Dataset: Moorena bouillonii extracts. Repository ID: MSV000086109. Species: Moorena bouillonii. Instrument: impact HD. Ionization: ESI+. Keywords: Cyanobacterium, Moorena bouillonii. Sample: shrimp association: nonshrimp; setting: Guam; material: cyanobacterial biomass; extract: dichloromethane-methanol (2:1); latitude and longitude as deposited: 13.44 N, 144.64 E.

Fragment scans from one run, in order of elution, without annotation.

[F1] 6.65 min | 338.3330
1) 97.072 (3%)
2) 134.989 (2%)
3) 135.091 (2%)
4) 167.972 (100%)
5) 168.975 (9%)
6) 169.968 (11%)
7) 256.250 (16%)
8) 257.254 (2%)
9) 336.173 (6%)
10) 338.333 (4%)

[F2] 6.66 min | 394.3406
1) 134.072 (14%)
2) 135.075 (1%)
3) 322.243 (2%)
4) 323.250 (3%)
5) 324.254 (1%)
6) 394.340 (100%)

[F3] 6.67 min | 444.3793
1) 83.054 (3%)
2) 107.021 (21%)
3) 112.085 (11%)
4) 167.973 (2%)
5) 256.250 (100%)
6) 257.253 (16%)
7) 338.333 (87%)
8) 339.336 (24%)
9) 340.338 (3%)
10) 444.377 (10%)

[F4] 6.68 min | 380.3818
1) 298.299 (100%)
2) 299.303 (18%)
3) 300.306 (2%)
4) 378.362 (3%)
5) 380.382 (29%)

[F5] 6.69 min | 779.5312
1) 237.207 (2%)
2) 311.247 (4%)
3) 312.251 (2%)
4) 355.064 (2%)
5) 394.340 (2%)
6) 495.290 (61%)
7) 496.294 (17%)
8) 497.296 (4%)
9) 500.319 (3%)
10) 776.512 (2%)
11) 777.507 (1%)
12) 779.531 (100%)

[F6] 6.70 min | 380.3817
1) 88.044 (3%)
2) 97.035 (2%)
3) 102.062 (3%)
4) 298.299 (100%)
5) 299.302 (22%)
6) 300.305 (2%)
7) 378.364 (4%)
8) 380.382 (27%)

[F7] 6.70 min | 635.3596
1) 461.231 (4%)
2) 533.252 (35%)
3) 534.256 (13%)
4) 550.255 (7%)
5) 551.262 (6%)
6) 575.301 (83%)
7) 575.432 (3%)
8) 576.304 (35%)
9) 577.305 (7%)
10) 592.305 (12%)
11) 593.310 (20%)
12) 594.314 (9%)
13) 633.470 (5%)
14) 635.359 (100%)

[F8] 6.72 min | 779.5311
1) 311.248 (4%)
2) 312.251 (2%)
3) 355.062 (2%)
4) 444.254 (1%)
5) 495.290 (65%)
6) 496.294 (17%)
7) 497.297 (3%)
8) 500.319 (4%)
9) 501.323 (1%)
10) 777.512 (1%)
11) 779.532 (100%)

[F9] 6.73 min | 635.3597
1) 461.228 (4%)
2) 533.253 (29%)
3) 534.256 (11%)
4) 535.261 (2%)
5) 550.256 (7%)
6) 551.260 (6%)
7) 563.298 (2%)
8) 575.301 (73%)
9) 576.304 (33%)
10) 577.305 (5%)
11) 592.305 (12%)
12) 593.311 (21%)
13) 594.314 (7%)
14) 635.359 (100%)

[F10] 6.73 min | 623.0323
1) 331.944 (9%)
2) 351.952 (6%)
3) 393.964 (18%)
4) 413.970 (9%)
5) 415.966 (10%)
6) 455.982 (14%)
7) 457.980 (5%)
8) 475.989 (15%)
9) 477.986 (28%)
10) 478.985 (4%)
11) 540.004 (82%)
12) 541.008 (9%)
13) 558.015 (25%)
14) 623.032 (100%)

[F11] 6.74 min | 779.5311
1) 237.206 (1%)
2) 299.051 (1%)
3) 311.247 (4%)
4) 312.251 (2%)
5) 355.061 (3%)
6) 444.256 (2%)
7) 473.310 (2%)
8) 495.290 (68%)
9) 496.293 (18%)
10) 497.296 (3%)
11) 500.319 (6%)
12) 501.323 (2%)
13) 776.514 (2%)
14) 779.531 (100%)

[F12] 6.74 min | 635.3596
1) 461.230 (5%)
2) 533.253 (34%)
3) 534.257 (14%)
4) 550.256 (9%)
5) 551.263 (6%)
6) 564.307 (3%)
7) 565.314 (2%)
8) 575.301 (81%)
9) 576.304 (33%)
10) 577.306 (7%)
11) 592.304 (14%)
12) 593.310 (23%)
13) 594.316 (9%)
14) 635.359 (100%)

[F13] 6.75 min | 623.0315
1) 289.932 (6%)
2) 331.945 (11%)
3) 351.951 (7%)
4) 393.964 (21%)
5) 413.971 (12%)
6) 415.967 (12%)
7) 455.983 (17%)
8) 457.980 (6%)
9) 475.990 (19%)
10) 477.986 (33%)
11) 540.005 (93%)
12) 541.007 (10%)
13) 558.016 (29%)
14) 623.031 (100%)

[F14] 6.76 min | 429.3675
1) 137.072 (5%)
2) 149.073 (11%)
3) 163.090 (20%)
4) 165.070 (100%)
5) 166.073 (13%)
6) 175.091 (6%)
7) 177.071 (19%)
8) 187.092 (3%)
9) 191.088 (17%)
10) 201.109 (3%)
11) 205.105 (16%)
12) 219.121 (8%)
13) 233.137 (4%)
14) 429.368 (14%)

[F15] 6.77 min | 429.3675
1) 135.056 (4%)
2) 137.072 (7%)
3) 149.073 (15%)
4) 163.090 (20%)
5) 165.070 (100%)
6) 166.073 (12%)
7) 175.091 (7%)
8) 177.071 (19%)
9) 191.087 (17%)
10) 201.110 (5%)
11) 205.105 (17%)
12) 219.121 (9%)
13) 233.138 (5%)
14) 429.367 (13%)

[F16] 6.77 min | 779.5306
1) 299.051 (2%)
2) 311.247 (4%)
3) 355.061 (6%)
4) 359.020 (2%)
5) 371.093 (2%)
6) 444.254 (5%)
7) 495.290 (65%)
8) 496.293 (18%)
9) 497.296 (3%)
10) 500.319 (14%)
11) 501.322 (5%)
12) 776.510 (5%)
13) 777.513 (3%)
14) 779.530 (100%)

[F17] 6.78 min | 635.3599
1) 461.229 (5%)
2) 477.225 (3%)
3) 533.252 (35%)
4) 534.256 (12%)
5) 550.253 (10%)
6) 551.262 (7%)
7) 564.306 (3%)
8) 575.300 (84%)
9) 576.304 (33%)
10) 577.306 (6%)
11) 592.304 (13%)
12) 593.309 (22%)
13) 594.312 (8%)
14) 635.359 (100%)

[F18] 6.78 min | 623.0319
1) 289.932 (6%)
2) 331.944 (10%)
3) 351.951 (6%)
4) 393.963 (17%)
5) 413.971 (11%)
6) 415.967 (10%)
7) 455.983 (15%)
8) 457.980 (5%)
9) 475.989 (16%)
10) 477.986 (30%)
11) 540.004 (82%)
12) 541.007 (9%)
13) 558.014 (27%)
14) 623.031 (100%)

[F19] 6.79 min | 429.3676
1) 109.073 (4%)
2) 137.072 (5%)
3) 149.073 (11%)
4) 163.090 (18%)
5) 165.070 (100%)
6) 166.073 (10%)
7) 175.090 (7%)
8) 177.071 (17%)
9) 191.087 (16%)
10) 201.109 (4%)
11) 205.105 (16%)
12) 219.122 (7%)
13) 233.138 (4%)
14) 429.367 (10%)

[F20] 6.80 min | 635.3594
1) 461.229 (5%)
2) 462.234 (3%)
3) 533.252 (34%)
4) 534.256 (12%)
5) 535.261 (3%)
6) 550.256 (9%)
7) 551.263 (6%)
8) 575.301 (86%)
9) 576.303 (34%)
10) 577.305 (7%)
11) 592.303 (15%)
12) 593.310 (23%)
13) 594.313 (9%)
14) 635.359 (100%)

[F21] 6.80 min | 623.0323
1) 289.931 (7%)
2) 331.944 (11%)
3) 351.952 (8%)
4) 393.963 (18%)
5) 413.971 (12%)
6) 415.967 (13%)
7) 455.983 (16%)
8) 457.979 (7%)
9) 475.991 (20%)
10) 477.986 (34%)
11) 540.004 (87%)
12) 541.006 (10%)
13) 558.015 (30%)
14) 623.031 (100%)

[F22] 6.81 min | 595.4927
1) 95.056 (15%)
2) 97.072 (7%)
3) 109.073 (12%)
4) 117.044 (6%)
5) 121.074 (9%)
6) 135.090 (7%)
7) 137.108 (6%)
8) 149.108 (8%)
9) 173.112 (10%)
10) 219.194 (7%)
11) 237.206 (17%)
12) 311.247 (100%)
13) 312.252 (17%)
14) 593.421 (7%)

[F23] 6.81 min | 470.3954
1) 83.054 (7%)
2) 107.021 (26%)
3) 109.074 (4%)
4) 112.085 (10%)
5) 114.062 (4%)
6) 135.093 (4%)
7) 247.226 (5%)
8) 265.238 (5%)
9) 282.268 (8%)
10) 364.350 (100%)
11) 365.353 (33%)
12) 366.355 (4%)
13) 467.374 (4%)
14) 468.384 (4%)

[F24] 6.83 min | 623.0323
1) 289.932 (6%)
2) 331.944 (8%)
3) 351.952 (6%)
4) 393.963 (15%)
5) 413.971 (10%)
6) 415.967 (10%)
7) 455.984 (16%)
8) 457.978 (5%)
9) 475.991 (18%)
10) 477.985 (30%)
11) 540.003 (78%)
12) 541.006 (9%)
13) 558.015 (26%)
14) 623.031 (100%)

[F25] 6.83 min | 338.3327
1) 83.053 (12%)
2) 93.040 (6%)
3) 95.056 (12%)
4) 97.036 (6%)
5) 97.073 (14%)
6) 100.045 (7%)
7) 109.075 (7%)
8) 121.073 (16%)
9) 135.094 (7%)
10) 139.087 (7%)
11) 149.109 (8%)
12) 256.249 (100%)
13) 257.252 (18%)
14) 338.331 (45%)

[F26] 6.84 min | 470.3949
1) 95.055 (5%)
2) 100.083 (5%)
3) 107.020 (29%)
4) 112.086 (12%)
5) 135.093 (5%)
6) 149.108 (5%)
7) 247.228 (5%)
8) 265.238 (5%)
9) 282.267 (12%)
10) 364.349 (100%)
11) 365.352 (37%)
12) 366.357 (5%)
13) 467.384 (10%)
14) 468.386 (5%)

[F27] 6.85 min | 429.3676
1) 95.056 (4%)
2) 135.056 (4%)
3) 137.072 (6%)
4) 149.073 (17%)
5) 163.090 (15%)
6) 165.070 (100%)
7) 166.073 (10%)
8) 175.091 (4%)
9) 177.071 (18%)
10) 191.088 (17%)
11) 205.105 (16%)
12) 219.120 (10%)
13) 233.138 (4%)
14) 429.367 (12%)

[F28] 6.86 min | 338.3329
1) 83.054 (12%)
2) 97.036 (13%)
3) 97.071 (8%)
4) 107.058 (7%)
5) 109.073 (10%)
6) 111.054 (8%)
7) 114.064 (8%)
8) 121.074 (6%)
9) 135.093 (10%)
10) 171.093 (6%)
11) 256.250 (100%)
12) 257.250 (13%)
13) 296.319 (15%)
14) 338.331 (31%)

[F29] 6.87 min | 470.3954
1) 95.055 (8%)
2) 107.021 (22%)
3) 109.074 (11%)
4) 117.042 (9%)
5) 137.109 (16%)
6) 173.076 (7%)
7) 247.229 (7%)
8) 282.268 (10%)
9) 329.162 (8%)
10) 364.350 (100%)
11) 365.354 (34%)
12) 467.345 (7%)
13) 467.385 (19%)
14) 468.383 (25%)

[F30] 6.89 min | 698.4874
1) 100.083 (3%)
2) 117.043 (3%)
3) 173.133 (5%)
4) 311.246 (3%)
5) 311.284 (7%)
6) 460.285 (3%)
7) 607.253 (3%)
8) 667.269 (7%)
9) 668.276 (3%)
10) 695.491 (3%)
11) 695.526 (3%)
12) 696.494 (2%)
13) 696.651 (4%)
14) 698.487 (100%)

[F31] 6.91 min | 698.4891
1) 100.083 (2%)
2) 117.042 (2%)
3) 173.132 (3%)
4) 311.283 (6%)
5) 312.287 (2%)
6) 364.314 (2%)
7) 460.284 (2%)
8) 607.248 (2%)
9) 667.270 (8%)
10) 668.276 (2%)
11) 669.268 (2%)
12) 695.483 (3%)
13) 696.650 (2%)
14) 698.487 (100%)

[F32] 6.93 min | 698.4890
1) 100.083 (1%)
2) 117.043 (2%)
3) 173.134 (4%)
4) 311.285 (4%)
5) 312.287 (1%)
6) 364.319 (2%)
7) 460.286 (2%)
8) 667.272 (6%)
9) 668.276 (2%)
10) 695.486 (2%)
11) 696.477 (2%)
12) 696.542 (2%)
13) 696.652 (2%)
14) 698.488 (100%)

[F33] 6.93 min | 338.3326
1) 83.053 (8%)
2) 88.045 (7%)
3) 95.056 (6%)
4) 97.035 (6%)
5) 97.071 (10%)
6) 100.046 (5%)
7) 111.055 (6%)
8) 114.064 (5%)
9) 135.091 (13%)
10) 156.117 (5%)
11) 256.249 (100%)
12) 257.253 (12%)
13) 296.319 (5%)
14) 338.332 (31%)

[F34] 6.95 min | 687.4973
1) 115.083 (28%)
2) 173.133 (100%)
3) 231.180 (28%)
4) 311.202 (11%)
5) 355.060 (14%)
6) 371.235 (14%)
7) 429.275 (23%)
8) 581.479 (17%)
9) 583.154 (13%)
10) 684.475 (17%)
11) 685.202 (15%)
12) 685.280 (14%)
13) 685.462 (27%)
14) 687.504 (23%)

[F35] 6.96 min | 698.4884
1) 115.085 (1%)
2) 117.043 (2%)
3) 173.133 (4%)
4) 185.113 (1%)
5) 311.284 (5%)
6) 429.276 (1%)
7) 607.246 (1%)
8) 667.271 (4%)
9) 668.272 (2%)
10) 669.271 (1%)
11) 695.494 (2%)
12) 696.527 (1%)
13) 696.646 (2%)
14) 698.488 (100%)

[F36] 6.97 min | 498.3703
1) 90.061 (100%)
2) 91.023 (25%)
3) 91.063 (9%)
4) 97.072 (16%)
5) 105.040 (20%)
6) 117.043 (49%)
7) 119.059 (15%)
8) 131.060 (36%)
9) 135.089 (7%)
10) 167.066 (10%)
11) 181.082 (21%)
12) 495.381 (9%)
13) 496.393 (9%)
14) 498.376 (18%)

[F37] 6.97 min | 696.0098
1) 115.085 (69%)
2) 117.043 (41%)
3) 173.132 (100%)
4) 174.137 (23%)
5) 185.113 (25%)
6) 231.181 (39%)
7) 272.186 (26%)
8) 311.284 (97%)
9) 607.252 (25%)
10) 667.271 (85%)
11) 668.272 (32%)
12) 693.138 (56%)
13) 693.468 (53%)
14) 694.466 (31%)

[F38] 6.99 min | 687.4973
1) 115.085 (63%)
2) 173.133 (100%)
3) 223.048 (31%)
4) 231.180 (31%)
5) 299.049 (33%)
6) 355.060 (47%)
7) 581.152 (49%)
8) 583.153 (39%)
9) 645.148 (26%)
10) 684.484 (33%)
11) 685.206 (49%)
12) 685.443 (32%)
13) 685.498 (38%)
14) 687.492 (28%)

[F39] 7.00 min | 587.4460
1) 163.127 (25%)
2) 165.106 (14%)
3) 173.112 (17%)
4) 191.124 (18%)
5) 255.199 (9%)
6) 269.214 (10%)
7) 287.224 (100%)
8) 288.227 (23%)
9) 291.181 (13%)
10) 319.215 (10%)
11) 324.132 (13%)
12) 418.161 (13%)
13) 585.456 (12%)
14) 587.448 (15%)

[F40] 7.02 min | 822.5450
1) 117.042 (6%)
2) 328.123 (7%)
3) 386.296 (8%)
4) 404.308 (6%)
5) 444.304 (5%)
6) 499.384 (5%)
7) 517.394 (3%)
8) 530.382 (11%)
9) 784.608 (34%)
10) 785.616 (19%)
11) 786.620 (5%)
12) 819.575 (3%)
13) 820.585 (22%)
14) 822.543 (100%)

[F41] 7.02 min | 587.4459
1) 163.126 (18%)
2) 165.107 (15%)
3) 173.112 (22%)
4) 191.123 (19%)
5) 269.217 (8%)
6) 287.225 (100%)
7) 288.228 (20%)
8) 291.180 (19%)
9) 319.215 (9%)
10) 324.131 (7%)
11) 418.161 (11%)
12) 585.413 (9%)
13) 585.445 (9%)
14) 587.441 (13%)

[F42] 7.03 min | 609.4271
1) 105.043 (2%)
2) 117.042 (3%)
3) 145.078 (3%)
4) 165.103 (2%)
5) 173.112 (2%)
6) 219.158 (3%)
7) 255.223 (2%)
8) 492.319 (2%)
9) 606.360 (3%)
10) 606.474 (4%)
11) 607.365 (3%)
12) 607.412 (12%)
13) 607.478 (5%)
14) 609.427 (100%)

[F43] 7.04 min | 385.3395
1) 81.038 (12%)
2) 95.055 (11%)
3) 97.035 (64%)
4) 107.059 (8%)
5) 109.037 (100%)
6) 109.073 (16%)
7) 110.042 (9%)
8) 119.058 (10%)
9) 121.074 (12%)
10) 123.054 (14%)
11) 149.109 (9%)
12) 367.330 (11%)
13) 383.324 (14%)
14) 385.339 (48%)

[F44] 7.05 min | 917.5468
1) 501.226 (13%)
2) 502.228 (11%)
3) 562.254 (12%)
4) 576.273 (30%)
5) 577.273 (12%)
6) 588.235 (17%)
7) 589.244 (100%)
8) 590.246 (44%)
9) 591.250 (16%)
10) 620.264 (14%)
11) 633.306 (10%)
12) 675.285 (22%)
13) 915.535 (14%)
14) 917.546 (67%)

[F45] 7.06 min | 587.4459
1) 163.126 (25%)
2) 165.107 (16%)
3) 173.112 (28%)
4) 191.124 (26%)
5) 255.199 (12%)
6) 269.213 (10%)
7) 287.225 (100%)
8) 288.228 (25%)
9) 291.182 (21%)
10) 319.217 (12%)
11) 406.345 (10%)
12) 558.014 (10%)
13) 585.455 (14%)
14) 587.440 (16%)

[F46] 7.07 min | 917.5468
1) 501.226 (22%)
2) 502.232 (10%)
3) 576.271 (26%)
4) 577.276 (9%)
5) 588.238 (11%)
6) 589.243 (100%)
7) 590.248 (41%)
8) 591.254 (10%)
9) 620.265 (9%)
10) 633.307 (11%)
11) 675.281 (22%)
12) 676.288 (10%)
13) 915.526 (11%)
14) 917.547 (48%)

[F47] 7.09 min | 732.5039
1) 117.042 (1%)
2) 369.182 (3%)
3) 386.295 (7%)
4) 387.301 (1%)
5) 504.363 (1%)
6) 505.364 (1%)
7) 729.015 (1%)
8) 729.451 (1%)
9) 729.521 (1%)
10) 730.450 (1%)
11) 730.500 (1%)
12) 730.543 (1%)
13) 730.724 (1%)
14) 732.504 (100%)

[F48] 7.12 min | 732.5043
1) 117.042 (1%)
2) 369.182 (3%)
3) 370.186 (1%)
4) 386.297 (8%)
5) 387.298 (2%)
6) 504.366 (2%)
7) 698.576 (1%)
8) 728.522 (1%)
9) 729.019 (3%)
10) 729.512 (2%)
11) 730.410 (1%)
12) 730.500 (1%)
13) 730.726 (1%)
14) 732.504 (100%)

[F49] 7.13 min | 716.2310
1) 223.046 (17%)
2) 237.064 (83%)
3) 238.066 (19%)
4) 284.997 (26%)
5) 299.050 (37%)
6) 341.009 (15%)
7) 355.062 (100%)
8) 356.062 (31%)
9) 357.061 (17%)
10) 359.020 (56%)
11) 360.021 (15%)
12) 371.093 (26%)
13) 429.083 (27%)
14) 497.277 (20%)

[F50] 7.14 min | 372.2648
1) 147.998 (5%)
2) 149.006 (5%)
3) 150.015 (4%)
4) 162.016 (13%)
5) 163.019 (2%)
6) 176.032 (3%)
7) 190.050 (3%)
8) 204.066 (2%)
9) 218.084 (3%)
10) 232.099 (2%)
11) 246.117 (1%)
12) 302.182 (1%)
13) 316.201 (1%)
14) 372.264 (100%)

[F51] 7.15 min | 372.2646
1) 147.998 (4%)
2) 149.006 (9%)
3) 150.013 (3%)
4) 151.018 (1%)
5) 162.015 (13%)
6) 163.021 (2%)
7) 176.032 (3%)
8) 190.049 (2%)
9) 204.066 (2%)
10) 232.101 (1%)
11) 246.116 (1%)
12) 260.134 (1%)
13) 302.183 (2%)
14) 372.264 (100%)

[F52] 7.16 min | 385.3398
1) 97.035 (56%)
2) 98.040 (10%)
3) 109.036 (100%)
4) 119.059 (9%)
5) 123.016 (8%)
6) 123.053 (17%)
7) 123.090 (8%)
8) 135.093 (9%)
9) 145.075 (8%)
10) 147.093 (10%)
11) 207.194 (9%)
12) 383.267 (14%)
13) 383.323 (15%)
14) 385.338 (63%)

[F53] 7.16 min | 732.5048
1) 117.043 (10%)
2) 119.059 (6%)
3) 133.081 (5%)
4) 331.091 (5%)
5) 369.187 (4%)
6) 386.292 (9%)
7) 698.575 (9%)
8) 728.512 (9%)
9) 729.019 (35%)
10) 729.463 (9%)
11) 729.519 (24%)
12) 730.528 (10%)
13) 730.726 (12%)
14) 732.506 (100%)

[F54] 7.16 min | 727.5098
1) 100.083 (5%)
2) 117.043 (3%)
3) 173.133 (4%)
4) 331.082 (4%)
5) 364.314 (6%)
6) 365.315 (3%)
7) 488.318 (8%)
8) 489.321 (3%)
9) 685.433 (2%)
10) 724.494 (2%)
11) 724.534 (3%)
12) 724.771 (3%)
13) 725.517 (4%)
14) 727.508 (100%)

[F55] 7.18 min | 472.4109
1) 95.054 (2%)
2) 107.021 (23%)
3) 108.024 (2%)
4) 112.084 (12%)
5) 206.136 (2%)
6) 284.283 (100%)
7) 285.286 (24%)
8) 366.365 (90%)
9) 367.370 (31%)
10) 368.372 (4%)
11) 472.411 (13%)

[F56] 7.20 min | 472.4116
1) 107.021 (21%)
2) 108.025 (3%)
3) 112.084 (10%)
4) 284.283 (100%)
5) 285.287 (23%)
6) 366.366 (92%)
7) 367.369 (32%)
8) 368.374 (3%)
9) 472.412 (14%)

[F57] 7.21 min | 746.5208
1) 117.043 (1%)
2) 306.138 (1%)
3) 365.184 (1%)
4) 383.199 (3%)
5) 386.296 (6%)
6) 387.304 (1%)
7) 396.376 (1%)
8) 486.301 (1%)
9) 518.376 (1%)
10) 618.437 (1%)
11) 743.557 (1%)
12) 744.535 (1%)
13) 744.734 (2%)
14) 746.520 (100%)

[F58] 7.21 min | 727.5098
1) 100.083 (9%)
2) 115.085 (3%)
3) 117.043 (2%)
4) 173.133 (3%)
5) 364.314 (11%)
6) 365.316 (4%)
7) 478.387 (2%)
8) 488.319 (13%)
9) 489.318 (4%)
10) 724.519 (2%)
11) 724.549 (2%)
12) 725.455 (2%)
13) 725.535 (4%)
14) 727.510 (100%)

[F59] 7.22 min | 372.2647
1) 147.998 (5%)
2) 149.006 (6%)
3) 150.012 (2%)
4) 162.016 (12%)
5) 176.035 (3%)
6) 190.048 (2%)
7) 204.066 (4%)
8) 232.103 (2%)
9) 246.118 (2%)
10) 274.149 (3%)
11) 288.164 (2%)
12) 369.423 (2%)
13) 370.247 (2%)
14) 372.264 (100%)

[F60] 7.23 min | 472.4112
1) 83.054 (2%)
2) 107.021 (23%)
3) 108.025 (2%)
4) 112.085 (12%)
5) 284.283 (100%)
6) 285.287 (19%)
7) 286.288 (3%)
8) 366.366 (97%)
9) 367.369 (25%)
10) 368.373 (4%)
11) 472.409 (12%)
